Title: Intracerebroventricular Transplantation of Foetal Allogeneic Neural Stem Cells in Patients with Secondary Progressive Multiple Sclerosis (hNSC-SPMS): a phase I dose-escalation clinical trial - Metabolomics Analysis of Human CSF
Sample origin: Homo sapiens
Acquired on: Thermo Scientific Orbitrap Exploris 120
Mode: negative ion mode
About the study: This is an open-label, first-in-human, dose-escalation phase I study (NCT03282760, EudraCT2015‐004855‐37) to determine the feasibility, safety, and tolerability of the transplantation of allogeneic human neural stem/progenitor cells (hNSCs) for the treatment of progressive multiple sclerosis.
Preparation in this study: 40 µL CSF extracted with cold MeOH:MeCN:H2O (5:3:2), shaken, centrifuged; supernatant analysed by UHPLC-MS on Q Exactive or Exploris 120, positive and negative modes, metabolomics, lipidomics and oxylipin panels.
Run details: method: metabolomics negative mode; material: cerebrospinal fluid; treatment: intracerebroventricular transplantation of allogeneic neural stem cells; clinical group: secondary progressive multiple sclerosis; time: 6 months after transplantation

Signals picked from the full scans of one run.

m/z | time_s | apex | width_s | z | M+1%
513.0553 | 41 | 7.6e5 | 1 | - | -
687.0073 | 41 | 6.7e5 | 1 | - | -
118.0510 | 41 | 6.6e5 | 1 | - | -
307.0647 | 41 | 6.5e5 | 1 | - | -
879.0449 | 41 | 6.0e5 | 1 | - | -
159.0299 | 41 | 5.9e5 | 1 | - | -
343.0621 | 41 | 5.8e5 | 1 | - | -
637.0805 | 41 | 5.6e5 | 1 | - | -
130.0510 | 41 | 5.5e5 | 1 | - | -
200.0540 | 41 | 5.5e5 | 1 | - | -
459.0586 | 41 | 5.4e5 | 1 | - | -
649.0096 | 41 | 5.2e5 | 1 | - | -
298.1143 | 41 | 4.7e5 | 1 | - | -
125.0244 | 41 | 4.3e5 | 1 | - | -
187.0378 | 41 | 4.1e5 | 1 | - | -
295.0524 | 41 | 4.1e5 | 1 | - | -
552.9904 | 41 | 3.5e5 | 1 | - | -
508.9854 | 41 | 3.4e5 | 2 | - | -
590.9886 | 41 | 3.0e5 | 1 | - | -
247.0436 | 41 | 2.9e5 | 2 | - | -
104.0353 | 41 | 2.9e5 | 2 | - | -
484.9774 | 41 | 2.8e5 | 1 | - | -
133.0507 | 41 | 2.7e5 | 2 | - | -
605.0044 | 41 | 1.2e6 | 1 | - | -
88.0404 | 41 | 1.0e6 | 1 | - | -
85.0295 | 41 | 8.3e5 | 2 | - | -
130.0622 | 41 | 7.2e5 | 1 | - | -
567.0067 | 41 | 6.7e5 | 1 | - | -
211.0824 | 41 | 5.7e5 | 1 | - | -
235.0200 | 41 | 5.4e5 | 1 | - | -
903.0065 | 41 | 5.2e5 | 2 | - | -
73.0295 | 41 | 4.5e5 | 2 | - | -
470.9875 | 41 | 4.4e5 | 1 | - | -
541.0617 | 41 | 4.4e5 | 1 | - | -
888.9901 | 41 | 4.2e5 | 1 | - | -
377.0554 | 41 | 3.9e5 | 1 | - | -
83.0139 | 41 | 3.6e5 | 1 | - | -
710.9690 | 41 | 3.4e5 | 2 | - | -
170.0435 | 41 | 2.9e5 | 1 | - | -
792.9706 | 41 | 2.9e5 | 3 | - | -
74.0248 | 41 | 2.9e5 | 1 | - | -
731.0333 | 41 | 2.6e5 | 4 | - | -
731.0123 | 41 | 2.4e5 | 2 | - | -
769.0111 | 41 | 2.0e5 | 1 | - | -
212.0653 | 41 | 9.9e5 | 1 | - | -
154.0622 | 41 | 8.5e5 | 2 | - | -
724.9843 | 41 | 6.4e5 | 5 | - | -
628.9655 | 41 | 4.1e5 | 3 | - | -
806.9873 | 41 | 4.0e5 | 4 | - | -
317.0233 | 41 | 2.9e5 | 1 | - | -
717.0175 | 41 | 2.3e5 | 3 | - | -
696.9540 | 41 | 1.7e5 | 1 | - | -
93.0207 | 41 | 1.2e5 | 2 | - | -
194.9887 | 42 | 8.0e5 | 2 | - | -
363.0649 | 42 | 6.0e5 | 1 | - | -
245.0642 | 42 | 3.3e5 | 2 | - | -
147.0663 | 42 | 2.7e5 | 2 | - | -
295.1036 | 42 | 1.8e5 | 1 | - | -
131.0714 | 42 | 1.1e6 | 1 | - | -
165.0768 | 42 | 8.4e5 | 1 | - | -
184.0592 | 42 | 7.9e5 | 1 | - | -
197.0431 | 42 | 7.8e5 | 2 | - | -
129.0194 | 42 | 7.7e5 | 1 | - | -
294.0935 | 42 | 7.3e5 | 1 | - | -
157.0870 | 42 | 3.4e5 | 2 | - | -
183.0275 | 42 | 3.2e5 | 1 | - | -
130.9443 | 42 | 3.2e5 | 5 | - | -
171.1027 | 42 | 2.6e5 | 2 | - | -
577.0098 | 42 | 5.5e5 | 6 | - | -
510.0252 | 42 | 5.1e5 | 7 | - | -
100.9336 | 42 | 4.8e5 | 2 | - | -
649.0300 | 42 | 3.9e5 | 5 | - | -
167.0438 | 42 | 2.6e5 | 4 | - | -
668.9580 | 42 | 2.2e5 | 2 | - | -
725.9871 | 42 | 1.9e5 | 3 | - | -
754.9942 | 42 | 1.5e5 | 3 | - | -
738.9998 | 43 | 1.2e6 | 7 | 1 | 20
642.9811 | 43 | 1.1e6 | 7 | - | -
164.0717 | 43 | 1.0e6 | 2 | - | -
591.0250 | 43 | 1.0e6 | 7 | 1 | 21
682.9739 | 43 | 5.8e5 | 6 | - | -
246.0748 | 43 | 5.5e5 | 2 | - | -
764.9769 | 43 | 3.5e5 | 6 | - | -
553.0117 | 43 | 3.3e5 | 4 | - | -
587.9811 | 43 | 3.0e5 | 5 | - | -
234.9812 | 43 | 3.0e5 | 3 | - | -
673.0280 | 43 | 2.9e5 | 4 | - | -
635.9915 | 43 | 2.8e5 | 4 | - | -
635.0148 | 43 | 2.3e5 | 4 | - | -
241.0564 | 43 | 1.6e5 | 2 | - | -
712.9835 | 43 | 1.0e5 | 1 | - | -
600.9708 | 43 | 8.6e5 | 7 | - | -
666.9423 | 43 | 8.2e5 | 6 | - | -
821.0029 | 43 | 6.2e5 | 6 | - | -
316.9843 | 43 | 5.9e5 | 6 | - | -
464.9590 | 43 | 4.8e5 | 4 | - | -
467.0113 | 43 | 4.3e5 | 5 | - | -
370.9923 | 43 | 3.8e5 | 4 | - | -
654.9613 | 43 | 3.3e5 | 5 | - | -
870.9410 | 43 | 3.0e5 | 6 | - | -
